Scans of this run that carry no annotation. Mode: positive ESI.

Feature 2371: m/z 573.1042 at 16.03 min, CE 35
555.1304 999
537.0867 104
468.7097 36
439.1294 212
423.0992 31
411.1860 36
393.2714 43
380.9685 270
375.2380 39
365.2444 91
351.1524 74
320.9973 45
319.2060 41
291.3609 45
180.1818 39

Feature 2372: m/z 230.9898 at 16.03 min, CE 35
212.9834 180
203.0772 92
185.1009 136
171.0937 116
168.9481 77
158.9774 53
143.1021 999
142.1057 36
127.0108 40
125.0835 103
115.0215 51
71.0296 131

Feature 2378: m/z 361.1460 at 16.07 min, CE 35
343.9359 67
342.9492 615
342.3406 217
325.9326 91
324.7976 999
306.7648 117
288.9758 136
276.7020 53
258.8460 31
199.0667 44
181.1112 46
162.8459 41
145.0424 52
126.9850 49

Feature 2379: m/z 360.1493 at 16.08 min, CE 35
342.8152 762
341.9830 35
341.2627 42
324.9504 999
324.2912 57
306.8696 114
295.3195 33
288.9749 174
288.3077 40
276.7422 69
259.0459 50
198.1389 71
180.0776 47
162.8707 41
144.9366 32
127.0252 48

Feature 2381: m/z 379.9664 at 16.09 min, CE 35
361.1339 54
335.9943 999

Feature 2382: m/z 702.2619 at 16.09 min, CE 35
570.3189 246
567.8111 999
535.2006 85
519.9565 157
512.0350 138
445.8411 334
439.8921 268
333.3080 391
304.2725 137

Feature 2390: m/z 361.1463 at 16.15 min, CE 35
343.9680 64
342.9079 663
342.2916 135
326.1384 49
324.8823 999
324.0058 86
306.8459 85
288.9214 184
276.7368 75
258.8728 49
199.0958 70
181.0233 45
162.8707 47

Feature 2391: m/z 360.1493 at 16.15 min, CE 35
343.0034 658
342.2989 139
324.9377 999
323.8026 77
306.9161 123
288.8440 233
258.8353 33
198.1526 43
180.1284 75
162.9161 58
126.9489 49

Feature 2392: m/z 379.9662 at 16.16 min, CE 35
361.0881 46
336.0143 999

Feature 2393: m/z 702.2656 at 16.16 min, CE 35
684.9926 142
658.7680 286
641.9509 475
637.1552 879
569.3515 999
566.9086 280
533.0042 178
520.2943 447
513.5637 438
511.0544 220
493.5358 366
467.0378 609
449.4464 571
365.1833 235
253.2129 207
238.9509 151

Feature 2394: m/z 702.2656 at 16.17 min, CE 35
639.6848 126
600.0008 112
568.0729 999
512.3931 133
510.1690 341
461.4155 244
371.1208 179
233.2735 99

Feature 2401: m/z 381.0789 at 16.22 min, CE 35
363.0520 999
344.9987 108
336.9998 187
336.0135 201
335.2364 57
319.0634 80
275.0451 80
219.0786 97
201.0604 76

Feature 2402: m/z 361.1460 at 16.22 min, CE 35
343.9257 55
342.8105 895
341.2847 34
326.0347 68
324.8821 999
324.2045 120
307.0808 67
289.0010 153
288.3540 36
276.8701 49
258.8527 38
199.0971 80
181.0614 68
162.9734 54
144.9745 34
126.9461 54

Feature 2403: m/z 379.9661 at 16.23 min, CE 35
336.0195 999

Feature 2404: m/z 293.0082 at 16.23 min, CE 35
274.9974 262
274.1648 34
246.9090 999
230.9607 32
202.9455 379
177.0068 184

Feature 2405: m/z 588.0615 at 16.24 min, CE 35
543.9742 999
455.1948 32
454.1104 32
439.3610 38
426.0539 110
425.0305 246
408.0815 86
406.9521 72
397.7523 33
396.3275 56
395.2479 399
390.2397 38
382.1727 144
379.7473 38
365.9357 45
364.8798 128
307.0504 43
306.1743 41
304.9854 56

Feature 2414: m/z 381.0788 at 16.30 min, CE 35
362.9793 999
345.0562 115
337.0372 206
336.0767 250
335.4168 34
319.0637 118
291.1244 34
274.9410 115
219.0072 95
200.9995 80

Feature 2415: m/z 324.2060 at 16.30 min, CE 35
268.1811 999
212.1459 36

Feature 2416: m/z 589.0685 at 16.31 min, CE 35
571.1304 111
544.4111 33
427.0377 999
409.0608 648
408.2648 56
396.9499 278
391.1790 139
372.9916 34
366.9619 227
336.9180 64
319.1153 50
307.0035 266
289.0024 33
277.0271 102

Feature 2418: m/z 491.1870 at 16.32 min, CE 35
473.2248 186
472.3793 59
458.9937 62
449.8741 106
444.8995 53
436.7692 41
431.1577 175
419.2634 125
403.2486 113
400.8030 110
391.1248 95
388.8815 139
380.0965 125
379.1107 80
361.0245 724
357.0798 177
355.0957 44
342.2390 204
317.0861 81
316.3904 45
293.2443 139
285.0541 41
281.1884 88
267.0132 164
251.0541 107
230.7508 48
149.0070 999

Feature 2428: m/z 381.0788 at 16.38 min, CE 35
362.9628 999
345.1068 126
337.1128 264
335.9948 388
319.0468 92
291.0286 35
275.0783 102
219.0309 82
200.9304 59

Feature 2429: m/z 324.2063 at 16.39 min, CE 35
268.1870 999
212.0782 31

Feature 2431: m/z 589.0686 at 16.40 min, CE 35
571.0814 52
545.3323 30
427.1771 999
426.4612 97
409.0045 635
397.0078 234
396.2361 36
391.0558 165
373.2053 39
366.9611 150
337.0218 111
319.0139 36
307.1920 188
277.0346 153

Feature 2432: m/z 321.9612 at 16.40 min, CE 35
277.9649 999

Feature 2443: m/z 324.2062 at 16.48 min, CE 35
268.1659 999

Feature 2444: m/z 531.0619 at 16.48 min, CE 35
397.0454 999
369.0680 171
351.0258 82
337.0446 99
309.0726 47
306.9190 258
277.0513 240

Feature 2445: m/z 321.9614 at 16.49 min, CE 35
277.9557 999

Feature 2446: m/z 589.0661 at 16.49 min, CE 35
571.0377 84
545.2503 42
544.0181 39
427.1072 999
426.0930 50
409.1379 593
397.0840 243
395.9463 67
391.0898 132
372.9872 43
367.1047 274
337.1515 97
319.0709 56
306.9771 210
277.0934 137

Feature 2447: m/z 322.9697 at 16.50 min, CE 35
304.9723 823
287.0315 322
278.9676 258
278.0660 53
276.9917 382
260.9842 999
232.9324 362
206.9501 33
188.9249 33
131.0531 85

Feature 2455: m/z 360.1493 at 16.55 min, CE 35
342.8074 729
341.2802 65
324.8943 999
324.1823 168
314.2313 35
306.9319 109
295.1000 31
288.8828 162
276.8409 38
258.7798 56
198.0487 60
180.0616 45
163.0017 38
144.8946 39
126.9847 34

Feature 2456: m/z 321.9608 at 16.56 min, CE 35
277.9270 999

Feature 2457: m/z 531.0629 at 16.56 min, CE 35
397.0359 999
369.1029 196
351.1527 48
336.7440 96
308.9341 57
307.0021 267
289.0369 32
276.9583 269
248.7924 40

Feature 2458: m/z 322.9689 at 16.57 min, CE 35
305.0339 846
286.9167 330
278.9817 274
278.0197 57
276.9570 451
260.9040 999
232.9898 360
131.0371 121

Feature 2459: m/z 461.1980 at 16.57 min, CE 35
444.2519 54
443.0815 346
441.4785 91
419.8023 277
415.1718 235
399.2691 238
371.8116 123
370.1258 313
355.1180 78
348.8766 146
345.3475 121
331.0069 278
329.9830 31
327.2239 181
313.0734 96
299.0103 999
288.9556 208
287.3455 65
281.0289 840
279.8548 210
277.0926 138
268.8479 734
265.3058 38
239.0109 34
211.1776 48
208.1252 74
192.7982 112
162.9860 126
144.8992 305

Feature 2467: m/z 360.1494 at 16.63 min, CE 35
342.9114 673
341.9451 203
324.8012 999
314.1277 47
306.8162 160
295.3026 45
288.9520 188
259.0058 35
198.1200 91
180.0862 50
162.9230 43
144.8835 41
127.0617 44

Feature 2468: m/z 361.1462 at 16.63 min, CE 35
343.9715 71
342.9070 693
342.2871 164
326.0064 85
324.9511 999
324.2612 251
307.0538 109
306.2679 32
288.8857 192
276.8654 65
258.8716 37
198.9555 63
181.0800 39
162.9944 62
144.9520 56
127.0290 47

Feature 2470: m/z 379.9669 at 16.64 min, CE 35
361.0246 31
336.0831 999
289.0240 32

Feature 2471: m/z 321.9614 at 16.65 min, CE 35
304.9989 863
286.9492 321
279.1078 235
278.1505 70
276.9580 424
260.9836 999
233.0240 368
130.9859 147

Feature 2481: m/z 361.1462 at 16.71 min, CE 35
344.0669 43
342.8538 829
342.1548 119
341.0338 32
326.0199 88
324.9075 999
324.1287 216
315.1167 44
306.8950 118
288.8616 179
280.1996 37
276.7250 56
259.0488 36
199.1054 61
180.8585 35
162.9249 46
144.9935 43
126.9883 32

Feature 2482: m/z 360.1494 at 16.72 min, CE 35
342.9584 844
342.0670 143
341.1794 73
324.9637 999
324.2217 176
314.1646 31
306.9828 116
306.3400 39
296.0443 43
295.0943 74
288.9872 168
276.7266 76
258.8525 72
198.1850 34
180.0655 77
162.9032 53
144.9091 48
127.0767 54

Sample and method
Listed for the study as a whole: Petroselinum crispum, blank sample
MS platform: LTQ-FT (Thermo Fisher Scientific)
This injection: treatment: cultivation shelf grown, 15N labeled; tissue: root; organism: Petroselinum crispum
Study: LC-MS analysis of parsley
Accession: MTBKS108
